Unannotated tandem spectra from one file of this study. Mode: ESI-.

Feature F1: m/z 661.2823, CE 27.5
91.0542 [12],
109.0286 [51],
121.0288 [19],
135.0445 [94],
147.0447 [7],
187.0764 [7],
189.0923 [10],
201.0922 [13],
215.1074 [15],
323.1294 [92],
324.1324 [8],
337.1452 [100],
338.1482 [12],
661.2816 [55]

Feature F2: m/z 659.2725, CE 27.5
59.0126 [12],
61.9872 [24],
71.0127 [5],
89.0234 [3],
96.9591 [3],
109.0287 [15],
121.0287 [4],
135.0445 [28],
147.0446 [3],
201.0922 [5],
323.1295 [11],
395.1872 [100],
396.1908 [12],
599.2133 [9]

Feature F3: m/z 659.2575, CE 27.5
59.0126 [27],
78.9581 [2],
109.0284 [2],
137.0237 [22],
152.0473 [17],
167.0707 [5],
184.0374 [4],
197.0452 [6],
212.0689 [44],
213.0721 [2],
227.0925 [100],
228.0957 [6],
437.1824 [62],
438.1859 [7]

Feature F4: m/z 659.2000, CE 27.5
59.0126 [13],
71.0127 [9],
87.0078 [9],
108.0208 [54],
109.0290 [9],
152.0110 [100],
169.0655 [7],
185.0970 [14],
229.0870 [9],
329.2337 [9],
429.1048 [13],
447.1153 [16],
571.1830 [13],
659.1982 [88]

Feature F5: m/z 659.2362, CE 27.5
59.0126 [45],
71.0127 [19],
89.0235 [17],
101.0235 [14],
125.0239 [11],
211.1339 [14],
361.1089 [72],
379.1204 [12],
437.1606 [39],
439.1408 [18],
453.1559 [12],
523.1615 [14],
599.2152 [49],
659.2357 [100]

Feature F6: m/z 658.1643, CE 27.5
61.9872 [100],
65.0021 [4],
83.0127 [2],
107.0130 [7],
135.0445 [25],
151.0031 [43],
235.0250 [3],
285.0403 [3],
287.0551 [3],
459.1156 [7],
595.1676 [64],
596.1713 [8]

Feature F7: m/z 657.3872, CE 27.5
59.0127 [10],
71.0127 [5],
136.0523 [4],
137.0602 [79],
138.0632 [3],
150.0680 [6],
165.0553 [88],
165.0916 [6],
166.0589 [4],
477.3252 [3],
480.3044 [3],
495.3322 [100],
496.3357 [14],
657.3879 [54]

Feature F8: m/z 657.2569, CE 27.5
59.0127 [11],
71.0128 [4],
96.9591 [38],
135.0446 [3],
312.0647 [3],
433.1673 [4],
451.1776 [11],
465.1946 [5],
479.1720 [19],
480.1754 [4],
493.1885 [16],
494.1951 [10],
495.2048 [3],
657.2583 [100]

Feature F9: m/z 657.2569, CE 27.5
59.0127 [8],
355.0829 [8],
380.0909 [3],
395.1144 [5],
451.1767 [7],
465.1919 [3],
479.1720 [16],
480.1765 [3],
493.1884 [10],
494.1948 [9],
495.2033 [3],
495.3796 [3],
597.3658 [3],
657.2569 [100]

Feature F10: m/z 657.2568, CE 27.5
59.0126 [5],
322.0495 [3],
337.0723 [6],
381.1362 [9],
395.1545 [3],
409.1298 [7],
423.1454 [10],
424.1531 [6],
451.1791 [3],
453.1565 [4],
479.1717 [11],
493.1861 [5],
494.1949 [5],
657.2566 [100]

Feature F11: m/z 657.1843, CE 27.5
57.0334 [22],
99.0442 [18],
101.0234 [6],
125.0236 [17],
201.0191 [2],
241.0504 [2],
258.0539 [3],
293.0462 [5],
294.0537 [3],
351.0879 [100],
352.0913 [8],
495.1295 [2],
513.1413 [4],
555.1522 [2]

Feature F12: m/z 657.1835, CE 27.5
59.0126 [16],
71.0126 [5],
101.0234 [3],
113.0237 [3],
165.0553 [3],
211.1336 [3],
366.1115 [4],
378.1119 [6],
379.1198 [4],
394.1064 [27],
395.1133 [7],
409.1300 [100],
410.1343 [12],
597.3695 [3]

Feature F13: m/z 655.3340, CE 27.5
59.0127 [100],
141.0164 [68],
275.0634 [6],
277.2173 [3],
391.1972 [3],
535.2786 [5],
595.2990 [2]

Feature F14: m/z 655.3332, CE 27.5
59.0126 [100],
61.9872 [11],
141.0163 [63],
275.0622 [3],
535.2761 [3]

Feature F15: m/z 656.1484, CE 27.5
61.9871 [11],
133.0288 [2],
151.0030 [4],
256.0379 [3],
284.0331 [56],
285.0407 [83],
286.0442 [6],
447.0932 [2],
593.1521 [100],
594.1556 [17]

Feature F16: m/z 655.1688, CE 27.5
57.0334 [14],
59.0127 [3],
83.0128 [4],
125.0237 [100],
133.0288 [5],
149.0238 [5],
161.0239 [26],
175.0034 [3],
190.0268 [8],
205.0505 [8],
271.0620 [3],
287.0567 [53],
288.0604 [4],
655.1652 [8]

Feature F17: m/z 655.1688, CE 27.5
57.0334 [17],
59.0126 [5],
61.9872 [2],
71.0126 [3],
83.0127 [4],
125.0237 [100],
126.0270 [3],
137.0238 [2],
161.0238 [13],
255.0302 [7],
283.0254 [7],
367.1042 [2],
529.1356 [3],
655.1666 [8]

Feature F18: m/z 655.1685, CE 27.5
57.0334 [16],
59.0126 [3],
61.9871 [2],
83.0127 [3],
125.0237 [100],
126.0270 [3],
161.0239 [13],
493.3173 [3],
529.1365 [3],
655.1649 [5]

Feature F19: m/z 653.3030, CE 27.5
78.9579 [100],
149.0003 [6],
285.1266 [4],
355.1682 [3],
447.1354 [5],
653.3027 [48]

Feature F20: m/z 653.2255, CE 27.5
59.0126 [7],
377.1007 [8],
391.1203 [6],
405.1364 [16],
406.1424 [5],
418.1427 [7],
419.1506 [12],
433.1301 [26],
434.1370 [17],
447.1457 [16],
448.1522 [7],
449.1616 [97],
450.1651 [11],
653.2255 [100]

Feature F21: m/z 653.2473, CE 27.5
59.0126 [100],
83.0127 [3],
88.9870 [7],
133.0289 [3],
151.0031 [4],
175.0397 [7],
190.0266 [4],
199.0399 [4],
217.0506 [14],
285.0410 [93],
286.0445 [9],
401.1246 [5],
416.1496 [3],
431.1719 [19]

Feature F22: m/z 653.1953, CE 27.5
57.0334 [60],
59.0127 [22],
69.0331 [5],
71.0128 [14],
83.0129 [23],
85.0284 [7],
97.0285 [15],
99.0442 [39],
101.0235 [25],
113.0234 [8],
125.0237 [100],
329.0878 [9],
431.1204 [63],
432.1242 [7]

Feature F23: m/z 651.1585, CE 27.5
65.0021 [12],
83.0128 [10],
93.0336 [8],
107.0130 [24],
119.0495 [47],
125.0237 [5],
151.0031 [100],
152.0065 [8],
177.0189 [8],
271.0619 [88],
272.0653 [25],
459.1159 [11],
579.1732 [90],
580.1773 [12]

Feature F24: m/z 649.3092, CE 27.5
59.0126 [65],
71.0127 [33],
73.0284 [29],
85.0285 [13],
87.0077 [13],
89.0234 [25],
101.0235 [58],
103.0392 [23],
131.0343 [11],
143.0343 [12],
163.0607 [100],
205.0718 [21],
265.0940 [10],
559.2789 [28]

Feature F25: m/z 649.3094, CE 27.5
59.0126 [70],
71.0127 [35],
73.0283 [30],
85.0284 [15],
87.0077 [12],
89.0234 [25],
101.0235 [61],
103.0391 [21],
131.0342 [12],
143.0343 [14],
163.0607 [100],
205.0715 [22],
265.0931 [12],
559.2770 [33]

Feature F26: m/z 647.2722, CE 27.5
59.0126 [13],
71.0127 [14],
101.0234 [10],
138.0680 [8],
139.0758 [16],
151.0759 [35],
152.0837 [16],
153.0916 [7],
201.1283 [17],
203.1075 [8],
204.1154 [25],
219.1390 [49],
263.1293 [100],
401.1460 [53]

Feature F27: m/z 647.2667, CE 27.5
109.0286 [33],
121.0287 [28],
135.0445 [79],
147.0446 [16],
189.0918 [23],
201.0919 [20],
241.1232 [11],
243.1392 [17],
255.1395 [20],
257.0822 [13],
269.0824 [67],
323.1295 [81],
377.1766 [66],
647.2663 [100]

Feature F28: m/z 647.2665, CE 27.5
91.0543 [5],
109.0287 [17],
121.0288 [11],
135.0445 [39],
147.0810 [9],
175.0759 [5],
187.0764 [9],
189.0919 [24],
201.0920 [18],
257.0824 [5],
283.0982 [6],
323.1296 [100],
324.1332 [8],
647.2668 [38]

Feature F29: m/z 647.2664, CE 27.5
109.0286 [16],
121.0286 [10],
135.0444 [39],
147.0444 [6],
147.0807 [7],
175.0759 [6],
187.0761 [8],
189.0917 [22],
201.0918 [19],
257.0819 [6],
283.0981 [6],
323.1294 [100],
324.1328 [8],
647.2664 [32]

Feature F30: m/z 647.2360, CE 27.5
59.0126 [11],
71.0126 [7],
89.0235 [3],
101.0234 [3],
311.0555 [4],
323.0567 [16],
366.1115 [10],
377.1026 [3],
381.1347 [9],
393.1345 [5],
437.1618 [3],
449.1617 [4],
467.1714 [3],
647.2357 [100]

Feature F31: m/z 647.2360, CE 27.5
59.0126 [4],
60.9919 [3],
88.9870 [19],
337.1086 [13],
349.1082 [3],
365.1033 [6],
379.1192 [10],
380.1267 [5],
441.1573 [5],
455.1724 [3],
469.1510 [12],
483.1671 [10],
484.1741 [7],
647.2357 [100]

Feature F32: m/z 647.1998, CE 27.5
59.0127 [18],
71.0127 [26],
85.0285 [13],
101.0235 [16],
117.0338 [18],
307.0619 [10],
335.0569 [31],
425.0886 [100],
426.0920 [10],
545.1314 [95],
546.1349 [11],
616.3108 [15],
616.8127 [36],
617.3141 [14]

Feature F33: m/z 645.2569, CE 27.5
57.0334 [13],
99.0442 [7],
101.0234 [4],
109.0286 [19],
121.0288 [5],
125.0237 [10],
135.0445 [25],
147.0445 [7],
191.1076 [3],
217.1233 [4],
281.0828 [3],
339.1607 [100],
340.1638 [10],
645.2549 [3]

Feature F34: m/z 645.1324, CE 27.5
59.0126 [58],
71.0127 [64],
93.0335 [78],
109.0287 [62],
121.0285 [58],
123.0080 [49],
125.0239 [100],
137.0235 [80],
141.0186 [50],
153.0185 [81],
167.0346 [60],
177.0190 [59],
449.0959 [89],
645.1403 [52]

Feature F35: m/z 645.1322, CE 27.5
59.0126 [82],
93.0336 [57],
107.0129 [58],
109.0286 [76],
111.0080 [53],
125.0236 [100],
137.0236 [87],
149.0238 [56],
151.0396 [55],
153.0188 [83],
165.0183 [67],
193.0140 [60],
449.0953 [65],
645.1399 [54]

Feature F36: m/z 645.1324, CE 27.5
59.0126 [58],
71.0127 [64],
93.0335 [78],
109.0287 [62],
121.0285 [58],
123.0080 [49],
125.0239 [100],
137.0235 [80],
141.0186 [50],
153.0185 [81],
167.0346 [60],
177.0190 [59],
449.0959 [89],
645.1403 [52]

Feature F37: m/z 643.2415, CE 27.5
59.0126 [7],
109.0286 [19],
121.0289 [4],
135.0445 [27],
139.0395 [20],
147.0445 [4],
197.1181 [11],
201.0919 [6],
209.1181 [10],
323.1295 [12],
395.1139 [21],
395.1866 [100],
396.1902 [12],
643.2345 [5]

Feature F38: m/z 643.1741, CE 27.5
71.0127 [20],
73.0284 [14],
85.0284 [54],
87.0077 [100],
97.0285 [24],
113.0235 [43],
115.0028 [13],
175.0244 [79],
217.0356 [25],
303.0730 [36],
321.0833 [15],
539.1258 [21],
625.1639 [23],
643.1735 [61]

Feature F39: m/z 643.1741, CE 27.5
71.0127 [18],
85.0284 [56],
87.0077 [100],
97.0285 [26],
113.0235 [45],
115.0029 [12],
175.0243 [69],
217.0352 [25],
303.0728 [31],
321.0831 [14],
479.1052 [13],
539.1260 [20],
625.1627 [17],
643.1740 [57]

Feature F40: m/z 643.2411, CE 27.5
59.0127 [5],
91.0543 [3],
96.9591 [5],
109.0286 [18],
121.0287 [5],
135.0445 [28],
147.0447 [4],
175.0761 [3],
201.0918 [5],
273.1503 [3],
323.1297 [13],
395.1870 [100],
396.1904 [13],
643.2375 [3]

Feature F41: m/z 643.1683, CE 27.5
59.0126 [9],
71.0128 [6],
93.0336 [47],
108.0208 [54],
109.0290 [9],
137.0602 [12],
152.0109 [100],
165.0553 [13],
213.0556 [14],
223.0610 [8],
429.1045 [41],
480.3435 [14],
481.3566 [11],
643.1669 [65]

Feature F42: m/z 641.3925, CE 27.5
59.0127 [7],
61.9872 [21],
71.0127 [2],
137.0602 [50],
165.0553 [59],
166.0586 [3],
269.0462 [5],
437.1616 [4],
464.3126 [3],
479.1847 [4],
479.3387 [100],
480.3423 [15],
641.3922 [11]

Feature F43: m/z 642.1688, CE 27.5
61.9872 [100]

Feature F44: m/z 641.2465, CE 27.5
59.0126 [37],
61.9872 [100],
161.0236 [3],
176.0475 [4],
179.0346 [5],
194.0582 [11],
209.0818 [52],
210.0852 [3],
269.0453 [3],
270.0494 [3],
419.1722 [7],
578.1611 [5]

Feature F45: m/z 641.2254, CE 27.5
211.1338 [33],
213.0190 [4],
309.2075 [10],
311.0567 [11],
323.0565 [42],
324.0605 [4],
365.1034 [8],
366.1112 [21],
367.1188 [17],
419.1507 [8],
436.1531 [7],
437.1611 [100],
438.1646 [13],
641.2248 [57]

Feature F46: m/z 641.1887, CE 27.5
57.0334 [28],
59.0126 [3],
61.9872 [3],
99.0442 [21],
101.0234 [7],
125.0236 [17],
135.0082 [3],
211.1337 [6],
227.0348 [3],
241.0510 [4],
242.0587 [4],
335.0930 [100],
336.0965 [10],
437.1598 [10]

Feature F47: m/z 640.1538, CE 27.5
61.9872 [100],
268.0382 [3],
269.0460 [16],
577.1575 [11]

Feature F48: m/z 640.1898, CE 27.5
59.0126 [2],
61.9871 [100],
134.0367 [2],
193.0503 [2]

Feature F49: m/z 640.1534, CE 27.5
59.0126 [11],
61.9872 [58],
71.0127 [4],
117.0337 [8],
173.0238 [5],
175.0034 [7],
282.0536 [5],
283.0613 [7],
293.0463 [100],
294.0496 [9],
311.0567 [10],
413.0885 [25],
577.1572 [88],
578.1604 [14]

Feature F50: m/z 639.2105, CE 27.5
255.0671 [5],
256.0739 [2],
347.0933 [2],
363.0882 [5],
364.0955 [9],
365.1032 [11],
435.1455 [100],
436.1491 [13]

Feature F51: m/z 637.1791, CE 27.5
269.0461 [100],
270.0496 [8]

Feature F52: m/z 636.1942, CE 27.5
107.0129 [19],
109.0286 [66],
123.0444 [32],
125.0236 [30],
135.0444 [19],
150.0555 [69],
151.0031 [83],
158.0606 [19],
167.0346 [100],
177.0190 [74],
179.0347 [57],
475.1479 [28],
618.1836 [51],
636.1938 [92]

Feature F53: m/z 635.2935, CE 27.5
59.0126 [70],
71.0127 [56],
73.0283 [16],
89.0234 [100],
99.0078 [29],
101.0235 [45],
113.0235 [10],
131.0342 [19],
149.0449 [88],
191.0558 [18],
251.0774 [12],
311.0992 [9],
545.2613 [47],
557.2615 [8]

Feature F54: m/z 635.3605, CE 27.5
57.0334 [2],
59.0126 [2],
109.0651 [2],
135.0446 [2],
195.1389 [9],
203.1078 [2],
221.1549 [8],
223.1345 [3],
291.1973 [21],
309.2078 [100],
310.2111 [8],
325.1450 [6]

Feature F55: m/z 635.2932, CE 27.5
59.0126 [54],
71.0127 [50],
73.0284 [13],
89.0234 [100],
99.0078 [29],
101.0235 [42],
113.0235 [9],
131.0343 [19],
149.0450 [84],
191.0558 [17],
221.0664 [8],
251.0778 [12],
311.0989 [10],
545.2615 [35]

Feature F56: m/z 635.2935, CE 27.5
59.0126 [61],
71.0127 [52],
73.0283 [14],
89.0233 [100],
99.0078 [31],
101.0234 [44],
113.0236 [9],
131.0342 [20],
149.0449 [91],
191.0558 [18],
221.0666 [11],
251.0777 [12],
311.0990 [10],
545.2612 [36]

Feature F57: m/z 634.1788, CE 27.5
59.0126 [3],
61.9872 [100]

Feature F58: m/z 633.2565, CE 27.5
59.0126 [8],
71.0127 [11],
89.0234 [17],
109.0286 [33],
121.0287 [10],
125.0237 [10],
135.0444 [48],
147.0446 [11],
233.0666 [11],
293.0885 [20],
339.1606 [100],
340.1638 [10],
435.1455 [30],
633.2566 [14]

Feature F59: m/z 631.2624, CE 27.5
59.0126 [18],
71.0127 [17],
73.0283 [7],
81.0335 [6],
83.0128 [42],
89.0234 [9],
96.9591 [45],
99.0078 [9],
101.0235 [50],
125.0238 [14],
127.0030 [17],
160.0400 [9],
541.2301 [10],
631.2629 [100]

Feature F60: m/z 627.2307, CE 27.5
59.0126 [100],
61.9871 [14],
71.0127 [68],
75.0077 [9],
85.0284 [15],
89.0234 [82],
96.9591 [29],
101.0235 [37],
113.0236 [25],
119.0341 [29],
125.0236 [8],
143.0346 [8],
161.0448 [13],
179.0558 [36]

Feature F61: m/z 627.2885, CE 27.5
59.0127 [40],
71.0127 [46],
85.0284 [13],
89.0234 [33],
101.0234 [34],
113.0236 [24],
119.0343 [12],
131.0346 [9],
161.0449 [12],
179.0555 [12],
221.0667 [11],
405.2122 [9],
567.2668 [100],
568.2672 [15]

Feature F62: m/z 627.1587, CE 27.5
57.0334 [14],
59.0127 [24],
125.0237 [100],
137.0238 [15],
149.0239 [22],
165.0187 [16],
165.0551 [14],
177.0189 [34],
195.0662 [20],
205.0140 [17],
219.0302 [15],
507.1149 [16],
609.1476 [14],
627.1552 [40]

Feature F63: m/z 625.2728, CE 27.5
59.0126 [19],
71.0127 [16],
83.0491 [7],
89.0234 [14],
101.0235 [12],
113.0236 [6],
119.0341 [4],
125.0236 [5],
163.1123 [5],
209.1182 [100],
210.1215 [6],
227.1289 [21],
397.1358 [33],
415.1466 [19]

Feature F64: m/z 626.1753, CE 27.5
61.9872 [100],
108.0208 [2],
125.0236 [6],
152.0108 [2],
161.0240 [2]

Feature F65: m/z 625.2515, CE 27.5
59.0126 [100],
163.0394 [5],
178.0631 [5],
193.0868 [13]

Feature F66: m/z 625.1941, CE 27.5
59.0127 [37],
61.9872 [32],
71.0127 [36],
121.0287 [32],
125.0237 [82],
135.0445 [62],
149.0238 [41],
164.0473 [32],
190.0269 [84],
205.0505 [100],
223.0612 [96],
257.0823 [90],
287.0568 [47],
367.1041 [97]

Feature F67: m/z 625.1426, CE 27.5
59.0126 [11],
107.0128 [14],
108.0209 [20],
109.0288 [52],
125.0237 [14],
139.0032 [13],
151.0030 [61],
152.0111 [30],
153.0188 [100],
163.0036 [15],
178.9981 [17],
206.9932 [25],
271.0258 [15],
607.1319 [17]

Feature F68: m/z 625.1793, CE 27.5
59.0127 [10],
71.0127 [7],
121.0287 [10],
125.0238 [5],
149.0239 [59],
151.0031 [5],
164.0475 [52],
175.0033 [5],
179.0709 [5],
190.0271 [9],
205.0505 [11],
223.0612 [100],
224.0646 [5],
625.1738 [11]

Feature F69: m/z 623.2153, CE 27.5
132.0210 [5],
135.0446 [3],
255.0661 [5],
256.0741 [3],
257.1182 [3],
303.1030 [4],
319.0991 [5],
347.0930 [18],
348.1004 [26],
349.1075 [11],
419.1506 [43],
420.1550 [5],
553.1724 [4],
623.2149 [100]

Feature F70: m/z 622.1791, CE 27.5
59.0127 [6],
61.9872 [100],
311.0578 [2],
323.0569 [11],
335.0572 [3],
341.0676 [2],
353.0673 [7],
366.1118 [4],
378.1121 [3],
396.1221 [31],
397.1276 [9],
559.1832 [71],
560.1872 [9]

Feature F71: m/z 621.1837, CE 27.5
57.0334 [5],
59.0126 [12],
61.9872 [8],
71.0127 [6],
119.0494 [6],
135.0445 [14],
151.0031 [10],
223.0612 [7],
253.0510 [100],
254.0543 [8],
271.0616 [5],
315.1245 [19],
561.1628 [6],
621.1830 [7]

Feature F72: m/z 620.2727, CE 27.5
59.0127 [12],
61.9871 [5],
70.0287 [22],
71.0127 [14],
85.0284 [6],
101.0235 [5],
113.0236 [5],
114.0188 [100],
117.0338 [9],
125.0236 [6],
134.0605 [15],
188.0714 [15],
232.0617 [65],
283.0618 [6]

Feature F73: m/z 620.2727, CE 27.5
59.0127 [12],
61.9871 [5],
70.0287 [22],
71.0127 [14],
85.0284 [6],
101.0235 [5],
113.0236 [5],
114.0188 [100],
117.0338 [9],
125.0236 [6],
134.0605 [15],
188.0714 [15],
232.0617 [65],
283.0618 [6]

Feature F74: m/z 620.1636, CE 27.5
61.9872 [100],
395.1146 [4]

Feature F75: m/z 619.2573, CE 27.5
415.1570 [4],
416.1649 [15],
430.1783 [3],
459.1834 [100],
460.1873 [15],
473.1987 [17],
474.2075 [7],
518.1972 [47],
519.2031 [7],
532.2113 [7],
533.2205 [84],
534.2236 [15],
587.2310 [7],
619.2576 [98]

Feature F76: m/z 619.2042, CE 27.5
59.0126 [9],
71.0127 [4],
101.0234 [3],
116.9276 [7],
117.0337 [5],
132.0211 [2],
134.0366 [77],
135.0392 [2],
149.0602 [7],
160.0160 [10],
175.0396 [12],
193.0503 [100],
194.0537 [5],
619.2034 [4]

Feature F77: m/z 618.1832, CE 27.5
65.0020 [11],
107.0130 [19],
119.0494 [28],
151.0031 [94],
152.0064 [22],
158.0607 [10],
269.0460 [18],
271.0619 [57],
272.0652 [33],
459.1155 [9],
580.1763 [100],
581.1790 [13],
582.1816 [13],
618.1842 [43]

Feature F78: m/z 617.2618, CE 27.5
59.0126 [6],
91.0542 [3],
109.0286 [17],
121.0287 [5],
135.0444 [33],
147.0445 [4],
175.0762 [3],
201.0919 [7],
213.0918 [2],
273.1498 [3],
323.1295 [17],
395.1870 [100],
396.1905 [12]

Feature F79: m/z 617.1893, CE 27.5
59.0126 [29],
61.9872 [8],
71.0128 [22],
85.0285 [9],
88.9871 [6],
89.0234 [6],
101.0235 [15],
113.0236 [8],
307.0612 [9],
376.0963 [6],
394.1063 [21],
395.1137 [18],
557.1676 [100],
558.1713 [16]

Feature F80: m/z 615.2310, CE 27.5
59.0127 [21],
71.0127 [13],
73.0284 [11],
83.0128 [7],
99.0077 [6],
101.0235 [10],
111.0078 [10],
113.9950 [46],
115.0030 [18],
156.0059 [49],
174.0165 [100],
175.0232 [7],
287.1663 [6],
511.2195 [13]

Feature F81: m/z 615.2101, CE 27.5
59.0126 [14],
61.9873 [5],
71.0127 [7],
89.0233 [4],
96.9591 [12],
101.0235 [5],
337.1085 [5],
379.1200 [5],
409.1299 [5],
437.1230 [9],
451.1409 [6],
452.1481 [6],
453.1558 [5],
615.2095 [100]

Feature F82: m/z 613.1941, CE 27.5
59.0126 [6],
96.9591 [5],
335.0927 [7],
347.0930 [12],
365.1037 [22],
378.1114 [6],
379.1196 [8],
393.0989 [30],
394.1059 [21],
407.1145 [15],
408.1217 [9],
409.1299 [71],
410.1340 [7],
613.1935 [100]

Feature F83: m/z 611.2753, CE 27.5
78.9579 [13],
79.9562 [3],
96.9592 [100],
96.9684 [21]

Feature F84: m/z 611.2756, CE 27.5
78.9579 [8],
79.9562 [3],
96.9591 [100],
277.2173 [4],
351.0612 [2]

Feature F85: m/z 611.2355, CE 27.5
59.0126 [100],
61.9872 [11],
71.0126 [7],
88.9869 [4],
89.0234 [5],
101.0235 [4],
125.0237 [5],
149.0239 [10],
150.0317 [12],
164.0475 [4],
165.0553 [14],
195.0661 [16],
341.1403 [17],
389.1620 [4]

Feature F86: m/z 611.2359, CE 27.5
59.0126 [100],
61.9871 [7],
71.0127 [7],
89.0234 [5],
101.0236 [4],
125.0238 [6],
149.0239 [10],
150.0317 [11],
164.0477 [4],
165.0553 [15],
195.0660 [19],
293.0885 [4],
341.1400 [20],
389.1606 [5]

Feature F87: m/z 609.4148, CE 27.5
59.0125 [5],
95.0491 [4],
121.1014 [20],
171.1021 [53],
207.1001 [3],
231.2123 [3],
275.2022 [62],
276.2057 [5],
278.1139 [6],
293.2129 [66],
294.2165 [6],
315.1947 [35],
359.1855 [10],
609.4147 [100]

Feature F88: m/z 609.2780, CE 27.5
59.0126 [66],
71.0127 [40],
85.0284 [11],
87.0079 [6],
89.0234 [37],
101.0235 [22],
113.0234 [14],
119.0342 [17],
161.0449 [6],
179.0559 [11],
285.0403 [5],
447.0967 [6],
549.2568 [100],
550.2571 [12]

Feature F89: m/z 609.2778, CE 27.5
59.0126 [53],
71.0127 [66],
85.0285 [28],
89.0234 [33],
101.0234 [47],
113.0236 [37],
119.0340 [13],
161.0450 [25],
179.0559 [18],
221.0666 [20],
387.2021 [23],
519.1173 [15],
549.2565 [100],
550.2593 [16]

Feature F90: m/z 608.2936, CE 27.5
59.0126 [3],
61.9871 [100]

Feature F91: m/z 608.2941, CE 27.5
61.9872 [100]

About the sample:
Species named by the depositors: Ormosia hosiei
Acquired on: Q Exactive
Dataset: Reference metabolome of Ormosia hosiei, several tissues, redundant spectra removed
